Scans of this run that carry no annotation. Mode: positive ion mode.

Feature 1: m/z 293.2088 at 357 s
- 291.153 7322
- 277.169 8751
- 274.210 6252
- 251.280 2679
- 234.998 9462
- 233.190 9821
- 200.996 7860
- 153.820 10000

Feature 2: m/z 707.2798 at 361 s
- 707.282 486
- 705.571 467
- 705.439 720
- 704.582 1965
- 704.368 454
- 703.607 428
- 703.557 771
- 689.430 428
- 587.240 324
- 529.199 396
- 497.176 331
- 439.083 331
- 412.258 428
- 391.205 662
- 376.241 370
- 369.225 318
- 368.173 357
- 366.138 2042
- 366.077 415
- 365.133 10000
- 365.041 441
- 359.171 324
- 351.230 551
- 337.107 421
- 303.158 383
- 280.110 331
- 260.199 461
- 247.137 331
- 240.164 441
- 217.200 357
- 189.118 376
- 185.072 1368
- 185.021 389
- 184.074 5845
- 184.018 480
- 123.080 415

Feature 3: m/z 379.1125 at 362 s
- 379.107 10000
- 377.225 803
- 365.229 414
- 362.121 1270
- 345.194 1218
- 343.161 933
- 337.160 1114
- 337.131 1243
- 333.245 1295
- 275.171 1191
- 269.894 466
- 259.251 1373
- 231.178 1348
- 231.054 674
- 195.125 1477
- 195.107 1295
- 177.108 1683
- 175.110 1088
- 171.121 1062
- 163.074 5439
- 105.025 2280
- 97.100 1010

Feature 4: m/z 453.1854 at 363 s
- 453.186 10000
- 451.388 357
- 437.353 484
- 437.289 320
- 435.310 365
- 407.223 380
- 401.166 395
- 369.301 536
- 369.170 573
- 353.270 469
- 337.049 387
- 311.204 290
- 304.193 506
- 297.207 328
- 295.232 410
- 295.072 529
- 285.055 551
- 278.192 499
- 267.126 320
- 267.055 536
- 263.246 320
- 262.225 298
- 258.181 320
- 253.138 305
- 249.048 305
- 242.057 588
- 239.172 410
- 232.806 521
- 196.983 372
- 195.099 402
- 174.102 447
- 163.125 298
- 163.107 387
- 133.082 395
- 111.052 700
- 96.048 328

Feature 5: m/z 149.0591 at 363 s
- 149.060 10000
- 105.033 2345

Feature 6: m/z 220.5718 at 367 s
- 215.039 1692
- 200.963 1027
- 164.089 1541
- 163.077 10000
- 161.097 846
- 160.984 1571
- 105.093 1329
- 105.035 6919

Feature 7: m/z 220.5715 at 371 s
- 217.078 1027
- 216.026 1173
- 215.020 3108
- 203.003 1437
- 200.990 1642
- 166.996 587
- 164.079 1290
- 164.061 1202
- 163.072 10000
- 105.029 7744

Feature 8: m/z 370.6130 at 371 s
- 369.111 1443
- 368.149 2651
- 368.116 3088
- 353.265 1174
- 340.206 1477
- 336.298 872
- 335.310 1376
- 333.249 1544
- 326.208 1812
- 316.940 1309
- 313.095 2281
- 311.063 2483
- 311.009 1343
- 281.244 1174
- 275.037 705
- 265.117 1812
- 253.003 1174
- 247.092 1276
- 223.154 1779
- 210.165 1544
- 200.978 1006
- 183.101 1510
- 171.109 1644
- 164.083 2786
- 163.075 10000
- 163.052 1744
- 163.010 2281
- 161.124 3254
- 141.090 1846
- 125.855 638
- 106.039 1812
- 105.033 3523

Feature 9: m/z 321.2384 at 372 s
- 321.238 10000
- 304.199 318
- 303.378 134
- 303.233 1016
- 303.178 261
- 301.205 219
- 294.244 261
- 281.250 1242
- 281.218 360
- 264.247 282
- 263.238 303
- 263.224 289
- 262.771 127
- 261.266 247
- 245.217 367
- 229.146 296
- 194.149 409
- 167.136 169
- 166.141 233
- 165.160 212
- 157.096 303
- 137.000 395
- 133.099 480
- 111.120 473
- 105.070 318
- 97.074 459
- 95.088 339

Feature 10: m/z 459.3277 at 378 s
- 459.327 10000
- 457.376 914
- 457.316 1909
- 457.284 914
- 443.345 766
- 433.183 914
- 415.242 699
- 415.179 927
- 401.234 1223
- 401.209 873
- 397.344 820
- 365.140 873
- 353.227 766
- 327.145 1143
- 278.061 806
- 272.104 1008
- 272.069 779
- 271.084 2676
- 269.192 1035
- 259.175 968
- 241.157 779
- 233.154 699
- 225.141 699
- 221.129 1183
- 215.020 981
- 187.025 955
- 177.097 927
- 171.111 914
- 169.012 2715
- 163.073 820
- 161.135 1827
- 156.094 766
- 135.080 806
- 133.099 900
- 105.030 685
- 95.086 941

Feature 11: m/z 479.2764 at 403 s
- 479.272 8452
- 477.312 998
- 476.308 361
- 465.380 2263
- 424.217 619
- 423.205 2329
- 406.205 592
- 405.205 3604
- 405.123 570
- 377.208 330
- 350.143 459
- 349.146 3203
- 297.160 468
- 295.231 365
- 293.077 2107
- 283.179 1501
- 276.010 379
- 275.072 1212
- 275.004 454
- 265.147 338
- 265.085 365
- 253.170 450
- 249.113 655
- 237.016 1572
- 220.009 855
- 219.003 10000
- 200.989 1167
- 193.062 463
- 191.010 1251
- 172.998 628
- 136.997 2480
- 133.088 338
- 107.085 303

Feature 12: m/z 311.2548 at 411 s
- 311.254 10000
- 309.163 268
- 295.245 490
- 295.227 352
- 259.216 368
- 254.121 284
- 249.225 360
- 248.171 260
- 237.039 260
- 227.243 552
- 225.156 115
- 213.117 544
- 189.086 705
- 167.087 552
- 107.085 544
- 105.064 191

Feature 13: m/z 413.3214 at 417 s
- 413.321 10000
- 411.794 149
- 411.401 260
- 411.328 718
- 411.297 674
- 411.203 285
- 397.392 322
- 397.284 347
- 397.022 130
- 395.322 266
- 395.284 223
- 394.353 260
- 386.201 235
- 375.290 124
- 369.350 396
- 362.754 384
- 313.281 161
- 307.205 204
- 293.226 241
- 285.197 309
- 284.037 167
- 271.171 124
- 263.210 334
- 258.045 347
- 245.216 421
- 245.063 396
- 223.771 192
- 197.217 303
- 191.852 142
- 177.166 303
- 171.119 371
- 163.115 198
- 147.112 359
- 121.047 421
- 119.090 353
- 107.068 285

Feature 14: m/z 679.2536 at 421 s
- 677.483 8413
- 677.380 920
- 677.284 341
- 677.241 306
- 367.142 343
- 366.137 1516
- 365.135 10000
- 355.279 393
- 338.104 1399
- 337.104 5273
- 189.113 318

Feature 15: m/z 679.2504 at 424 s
- 677.488 2271
- 367.150 373
- 366.142 2419
- 365.135 10000
- 338.108 1099
- 337.106 4448
- 337.031 339

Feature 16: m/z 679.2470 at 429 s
- 677.478 2386
- 677.386 401
- 367.140 590
- 366.136 2130
- 365.132 10000
- 338.109 1755
- 337.102 5825

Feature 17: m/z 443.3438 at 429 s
- 443.346 10000
- 441.308 778
- 425.291 376
- 413.297 515
- 405.315 383
- 403.184 320
- 401.161 364
- 393.330 358
- 383.376 402
- 371.280 376
- 325.289 358
- 306.202 307
- 300.248 364
- 299.279 314
- 285.255 345
- 281.243 508
- 281.175 364
- 276.099 533
- 263.233 364
- 257.146 339
- 249.148 345
- 233.138 483
- 233.074 677
- 225.137 326
- 212.155 376
- 211.150 351
- 209.126 314
- 205.206 389
- 193.053 358
- 191.103 420
- 182.124 333
- 165.153 320
- 151.145 439
- 150.057 345
- 149.065 295
- 123.048 295

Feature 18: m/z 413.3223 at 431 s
- 413.321 10000
- 411.365 2209
- 411.296 342
- 410.404 128
- 397.352 450
- 394.343 363
- 382.863 121
- 376.230 208
- 369.748 121
- 365.206 235
- 348.331 369
- 340.253 222
- 337.297 490
- 337.251 255
- 317.246 483
- 307.235 201
- 303.260 121
- 299.252 336
- 297.276 302
- 295.244 349
- 279.234 121
- 266.119 121
- 257.230 269
- 231.171 262
- 201.115 255
- 187.148 269
- 169.075 329
- 157.103 443
- 149.123 396
- 145.098 255
- 107.083 322
- 100.051 94
- 99.082 443
- 95.081 383

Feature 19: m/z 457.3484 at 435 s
- 457.348 10000
- 455.329 652
- 455.264 464
- 454.387 490
- 439.360 581
- 437.333 470
- 422.356 346
- 416.385 379
- 397.274 385
- 396.335 372
- 395.341 1305
- 395.309 535
- 382.208 392
- 339.230 392
- 282.229 366
- 275.195 346
- 271.159 352
- 270.064 411
- 247.209 366
- 239.060 418
- 217.159 346
- 215.023 405
- 197.145 392
- 196.992 542
- 191.185 777
- 191.156 679
- 189.165 359
- 188.161 574
- 187.143 698
- 181.085 372
- 177.124 836
- 163.145 698
- 161.132 346
- 148.073 392
- 127.094 346
- 121.037 450

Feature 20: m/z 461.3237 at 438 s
- 461.322 10000
- 459.367 1222
- 459.313 1083
- 458.369 1411
- 443.365 592
- 442.458 781
- 441.357 1058
- 440.367 1448
- 422.336 706
- 422.301 1348
- 421.297 630
- 391.319 768
- 333.180 542
- 301.187 617
- 297.229 718
- 285.010 554
- 261.112 781
- 257.146 668
- 243.156 567
- 233.148 642
- 224.138 592
- 223.167 542
- 217.143 554
- 213.133 768
- 211.114 894
- 187.146 655
- 183.123 869
- 178.079 592
- 163.058 881
- 162.110 529
- 153.170 567
- 147.114 718
- 133.078 655
- 131.050 743
- 123.121 630
- 121.106 680

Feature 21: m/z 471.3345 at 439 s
- 471.332 10000
- 469.448 1180
- 469.396 1511
- 469.338 1827
- 469.305 1482
- 468.437 2260
- 455.333 1108
- 451.341 1151
- 423.313 1266
- 399.194 834
- 371.247 863
- 361.129 1251
- 343.141 1554
- 311.286 1741
- 309.275 2043
- 299.246 964
- 299.212 1108
- 293.263 964
- 288.073 993
- 287.070 2302
- 281.242 1482
- 261.118 1094
- 251.199 834
- 245.202 935
- 237.184 1166
- 233.071 1094
- 231.007 1094
- 221.160 1395
- 213.017 1036
- 207.171 964
- 191.175 1036
- 189.005 964
- 186.107 950
- 185.008 950
- 163.150 1885
- 143.099 820

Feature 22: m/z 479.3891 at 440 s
- 479.396 10000
- 463.359 3411
- 462.360 5449
- 461.356 6040
- 461.318 3098
- 444.365 4666
- 443.344 7451
- 443.275 2744
- 439.317 2079
- 425.338 4548
- 401.333 3176
- 401.288 2471
- 395.173 2235
- 374.310 2705
- 343.307 4470
- 335.182 2666
- 301.294 2666
- 297.088 2079
- 291.223 2588
- 283.246 2079
- 250.181 2393
- 191.103 3333
- 189.140 3215
- 183.098 2864
- 183.086 2627
- 177.114 2274
- 164.149 2942
- 163.079 2313
- 161.134 2157
- 159.082 2510
- 157.034 2666
- 143.083 3372
- 141.153 2666
- 134.077 2549
- 133.087 6821
- 133.067 2040

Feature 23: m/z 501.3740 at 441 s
- 501.371 10000
- 499.370 385
- 499.335 626
- 498.588 204
- 498.298 295
- 457.379 301
- 425.290 487
- 413.152 217
- 412.329 265
- 347.227 307
- 343.092 210
- 331.260 355
- 315.166 247
- 313.238 247
- 281.242 307
- 281.183 210
- 279.236 307
- 279.084 229
- 264.261 349
- 260.178 313
- 245.135 379
- 233.073 397
- 227.128 259
- 225.116 289
- 223.129 289
- 220.101 367
- 211.139 301
- 205.090 229
- 189.138 235
- 165.098 259
- 155.078 505
- 133.083 391
- 125.100 445
- 105.021 277
- 99.044 198
- 95.010 325

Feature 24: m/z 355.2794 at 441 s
- 355.278 10000
- 353.257 1779
- 353.217 786
- 349.329 1039
- 349.297 1271
- 349.275 831
- 339.276 1316
- 338.261 1016
- 335.275 1409
- 334.269 1108
- 333.291 1178
- 332.314 924
- 331.294 2563
- 321.311 901
- 320.196 577
- 319.288 970
- 319.080 970
- 316.234 786
- 299.258 1271
- 293.257 1917
- 287.026 1132
- 266.253 1063
- 265.282 1178
- 265.245 2009
- 264.281 808
- 249.156 808
- 247.246 1132
- 225.087 924
- 205.191 1063
- 186.046 1063
- 184.063 1039
- 179.147 670
- 165.127 1755
- 121.097 1525
- 109.103 1362
- 107.093 1339

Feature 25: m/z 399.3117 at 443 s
- 397.397 3943
- 397.359 4327
- 397.295 10000
- 397.226 1972
- 396.347 2019
- 383.320 2211
- 381.314 1442
- 381.279 1874
- 381.206 2164
- 380.268 1346
- 379.277 3654
- 379.078 1250
- 363.311 1442
- 351.258 1731
- 341.281 2596
- 333.302 1874
- 323.275 2164
- 315.220 1202
- 311.274 1923
- 290.162 1586
- 273.188 1250
- 270.990 2115
- 263.233 1442
- 257.242 2019
- 257.218 2355
- 241.200 1731
- 233.152 2019
- 213.128 2115
- 191.171 2547
- 173.126 2115
- 161.142 2596
- 159.119 2836
- 138.131 3797
- 137.133 4038
- 132.091 1202
- 85.066 2741

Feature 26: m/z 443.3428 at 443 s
- 441.319 10000
- 427.350 2447
- 426.353 4845
- 425.342 4479
- 424.348 2708
- 423.229 3071
- 414.379 3229
- 389.163 2863
- 387.287 2500
- 385.352 3332
- 371.164 4739
- 345.260 2863
- 328.268 3853
- 325.250 2916
- 315.090 2761
- 313.272 2655
- 296.235 2708
- 290.222 2863
- 281.232 2603
- 279.242 2761
- 259.028 2761
- 233.150 3697
- 233.073 4945
- 213.135 2813
- 187.095 3332
- 175.107 2500
- 173.137 2603
- 173.097 3489
- 171.028 2342
- 161.112 2916
- 161.066 4479
- 137.056 2708
- 119.084 3489
- 113.087 3332
- 97.069 2395
- 95.084 5206

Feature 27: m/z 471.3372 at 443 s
- 469.445 10000
- 469.342 5621
- 469.287 3985
- 468.403 4902
- 456.289 3399
- 454.338 7124
- 454.279 5033
- 453.341 6533
- 452.351 2941
- 451.249 3334
- 431.293 3985
- 426.313 4772
- 425.228 2811
- 397.284 7189
- 382.230 4444
- 368.346 3201
- 363.205 2941
- 355.226 3660
- 335.258 5165
- 327.271 2941
- 311.160 3006
- 307.104 3530
- 303.193 2941
- 299.239 3985
- 267.115 2745
- 265.233 2941
- 261.113 4574
- 189.107 4639
- 187.118 4053
- 173.139 3334
- 170.105 3920
- 147.122 5361
- 145.087 3855
- 135.081 3595
- 101.060 2549
- 95.090 3855

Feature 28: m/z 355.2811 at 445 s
- 355.279 10000
- 353.266 526
- 337.229 909
- 336.285 814
- 335.299 765
- 332.302 526
- 331.304 2169
- 319.287 287
- 314.277 622
- 313.305 973
- 313.267 781
- 310.311 670
- 277.299 909
- 271.140 590
- 265.281 765
- 229.196 814
- 223.060 925
- 220.182 1165
- 213.118 973
- 209.071 638
- 202.128 798
- 184.067 814
- 179.151 446
- 173.118 798
- 167.067 734
- 153.137 750
- 127.096 686
- 115.059 765
- 97.090 463

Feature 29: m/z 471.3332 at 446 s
- 469.362 3928
- 469.318 5980
- 469.285 8482
- 468.440 3391
- 454.331 9197
- 453.335 4731
- 429.355 4106
- 429.289 8124
- 429.159 4376
- 419.370 4819
- 383.298 3482
- 383.200 4464
- 357.293 3303
- 355.257 5715
- 337.105 4552
- 327.212 4464
- 319.190 5622
- 300.248 4912
- 281.244 7321
- 273.111 6337
- 261.105 5715
- 261.084 4643
- 249.056 4106
- 233.075 3570
- 229.093 4018
- 218.165 5622
- 215.133 3303
- 189.115 7767
- 184.164 4819
- 163.115 4376
- 149.080 5534
- 145.084 3303
- 143.072 10000
- 105.035 4197
- 101.048 3303
- 81.070 4018

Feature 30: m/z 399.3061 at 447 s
- 399.309 10000
- 397.320 2834
- 397.291 3408
- 393.217 1210
- 383.332 1656
- 382.346 1720
- 381.458 764
- 381.348 1688
- 381.302 1783
- 379.316 3057
- 379.229 1688
- 378.187 955
- 353.333 1274
- 341.316 1560
- 337.206 1815
- 325.255 1019
- 311.218 1625
- 298.238 1465
- 288.050 1592
- 282.690 573
- 263.217 1815
- 246.118 414
- 245.233 1560
- 234.195 1306
- 218.867 382
- 193.113 1242
- 191.146 1783
- 185.129 1274
- 179.101 1179
- 175.137 1910
- 155.111 1497
- 123.079 2166
- 115.079 1783
- 95.081 1274
- 93.071 1338

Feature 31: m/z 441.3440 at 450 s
- 439.319 10000
- 439.263 3080
- 431.197 2826
- 425.353 3587
- 424.347 2575
- 423.367 8395
- 423.318 2954
- 403.317 2701
- 399.254 3587
- 378.327 2321
- 366.141 2489
- 352.267 2152
- 336.297 2152
- 327.270 3503
- 313.246 3799
- 300.253 4008
- 300.199 2405
- 281.233 3671
- 269.116 2237
- 265.251 2110
- 257.248 2280
- 249.148 2321
- 238.130 2743
- 205.194 5022
- 191.166 2363
- 182.082 2489
- 177.167 2531
- 167.100 2152
- 151.107 2784
- 139.088 2659
- 133.101 2363
- 109.111 3250
- 107.078 2405
- 97.101 2321
- 95.081 4978
- 85.086 2826

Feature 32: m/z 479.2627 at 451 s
- 479.263 10000
- 477.360 1573
- 477.302 466
- 477.272 396
- 463.314 466
- 461.351 699
- 459.317 420
- 441.332 536
- 423.197 1527
- 403.330 525
- 371.333 583
- 357.288 746
- 345.241 431
- 340.081 536
- 324.264 525
- 311.205 501
- 303.272 594
- 301.290 606
- 300.172 816
- 291.288 513
- 283.271 676
- 275.264 478
- 270.153 548
- 267.145 408
- 245.127 792
- 208.107 606
- 204.099 606
- 203.104 513
- 189.118 652
- 183.138 454
- 181.061 781
- 180.105 839
- 161.095 513
- 130.046 559
- 83.084 781
- 80.060 688

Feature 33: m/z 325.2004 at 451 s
- 325.198 10000
- 323.245 846
- 307.309 1752
- 307.285 1027
- 303.294 997
- 273.255 1360
- 269.142 665
- 267.206 695
- 236.213 967
- 185.153 1088
- 184.864 1450
- 169.095 936
- 161.119 1178
- 142.939 544
- 125.059 1934
- 85.061 1481

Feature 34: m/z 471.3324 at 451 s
- 471.335 10000
- 469.342 1342
- 469.203 703
- 468.395 862
- 427.278 862
- 425.337 862
- 385.241 735
- 383.359 703
- 355.266 719
- 352.323 942
- 339.259 831
- 333.252 719
- 331.075 782
- 320.250 687
- 312.205 735
- 311.286 1118
- 308.276 687
- 307.242 1118
- 297.253 687
- 293.261 847
- 283.223 847
- 275.266 1102
- 267.197 927
- 265.260 751
- 261.106 1342
- 219.179 671
- 203.085 687
- 197.016 1470
- 193.146 927
- 180.144 735
- 173.131 735
- 163.058 687
- 149.056 1517
- 141.096 1118
- 97.066 719
- 81.035 927

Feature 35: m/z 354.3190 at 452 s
- 354.319 4260
- 352.194 926
- 350.312 2546
- 349.297 1759
- 337.256 2407
- 335.288 3147
- 331.303 3193
- 313.304 3057
- 307.241 2314
- 265.244 1065
- 265.188 1573
- 264.273 4028
- 261.225 2546
- 247.239 2454
- 240.100 1945
- 184.072 10000
- 118.077 2500
- 113.069 2222
- 97.103 2778
- 79.019 4814

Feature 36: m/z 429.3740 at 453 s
- 427.310 10000
- 414.379 1069
- 414.329 1711
- 413.339 820
- 411.367 2922
- 411.335 1212
- 401.024 1194
- 395.315 980
- 394.324 998
- 385.345 1052
- 367.302 856
- 343.343 1123
- 335.297 909
- 325.175 1069
- 299.258 838
- 287.244 1105
- 285.212 1248
- 274.253 1123
- 264.231 891
- 257.158 838
- 239.159 1266
- 233.105 1105
- 213.169 1088
- 208.140 873
- 202.021 927
- 199.144 1105
- 190.155 1034
- 187.119 820
- 183.121 998
- 175.101 998
- 173.081 820
- 159.097 927
- 135.120 1123
- 125.103 1248
- 123.080 1283
- 109.104 909

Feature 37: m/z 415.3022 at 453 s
- 415.304 10000
- 413.327 5933
- 413.290 2607
- 404.041 1543
- 399.325 1091
- 398.286 1329
- 395.380 1304
- 395.350 958
- 384.267 1489
- 379.344 1304
- 342.271 1144
- 337.348 1304
- 324.094 1144
- 322.304 1197
- 321.315 1968
- 313.274 1649
- 313.209 1304
- 277.175 905
- 269.122 1702
- 257.218 1091
- 242.204 1223
- 241.197 1489
- 236.997 1064
- 224.206 1011
- 213.163 905
- 212.156 1462
- 205.144 984
- 194.158 1223
- 189.133 1595
- 189.093 1197
- 187.152 1543
- 177.168 1304
- 175.148 1277
- 173.090 1622
- 171.094 1277
- 97.108 1091

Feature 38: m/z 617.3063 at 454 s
- 617.305 10000
- 615.520 263
- 615.447 230
- 615.405 350
- 615.327 383
- 561.256 346
- 561.142 296
- 544.213 230
- 543.247 720
- 491.342 239
- 487.150 296
- 389.169 313
- 351.135 366
- 333.106 370
- 331.096 646
- 318.147 251
- 316.101 259
- 315.094 955
- 315.055 428
- 289.120 391
- 278.204 226
- 275.003 251
- 269.138 292
- 263.090 251
- 259.036 831
- 244.209 296
- 233.036 235
- 216.050 276
- 213.137 251
- 195.060 350
- 190.058 280
- 185.082 325
- 176.974 230
- 167.066 424
- 163.115 338
- 129.016 247

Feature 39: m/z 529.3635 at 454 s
- 527.394 10000
- 527.340 6735
- 526.394 3367
- 525.300 6303
- 510.373 3367
- 509.377 8367
- 508.391 3586
- 495.294 5432
- 491.296 3586
- 473.394 4130
- 467.302 5432
- 455.357 5000
- 455.307 4889
- 397.268 4565
- 397.152 5324
- 371.297 8475
- 370.236 5324
- 366.320 4457
- 354.272 5975
- 345.234 7497
- 339.219 4565
- 332.227 5216
- 316.303 5432
- 312.207 3911
- 311.226 5543
- 308.210 4346
- 305.262 3478
- 304.188 4238
- 287.077 6957
- 282.263 4565
- 266.155 4889
- 251.225 4238
- 251.129 5324
- 242.160 4565
- 121.108 5432
- 117.096 3911

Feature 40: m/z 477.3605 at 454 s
- 477.363 2000
- 475.355 8599
- 475.313 10000
- 475.248 4250
- 460.357 3000
- 460.280 2900
- 459.326 2300
- 459.268 2250
- 446.242 2300
- 441.322 5098
- 420.235 3450
- 415.338 3250
- 383.341 2000
- 339.232 2050
- 333.169 2400
- 310.275 2150
- 283.236 3250
- 275.147 1949
- 273.169 2050
- 265.135 2849
- 215.123 2700
- 193.165 2050
- 193.080 2400
- 191.191 2549
- 189.110 2150
- 187.139 2050
- 179.108 2350
- 174.129 3350
- 161.142 2549
- 153.134 2250
- 151.130 2250
- 149.062 2000
- 132.071 2250
- 109.096 3101
- 107.055 2800
- 93.070 3750

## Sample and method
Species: Homo sapiens
Mass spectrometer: maXis
Treatment: decomposition of donor body outdoors
Extract: 80% methanol
Method: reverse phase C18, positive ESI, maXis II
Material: skin swab
Clinical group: deceased
Title: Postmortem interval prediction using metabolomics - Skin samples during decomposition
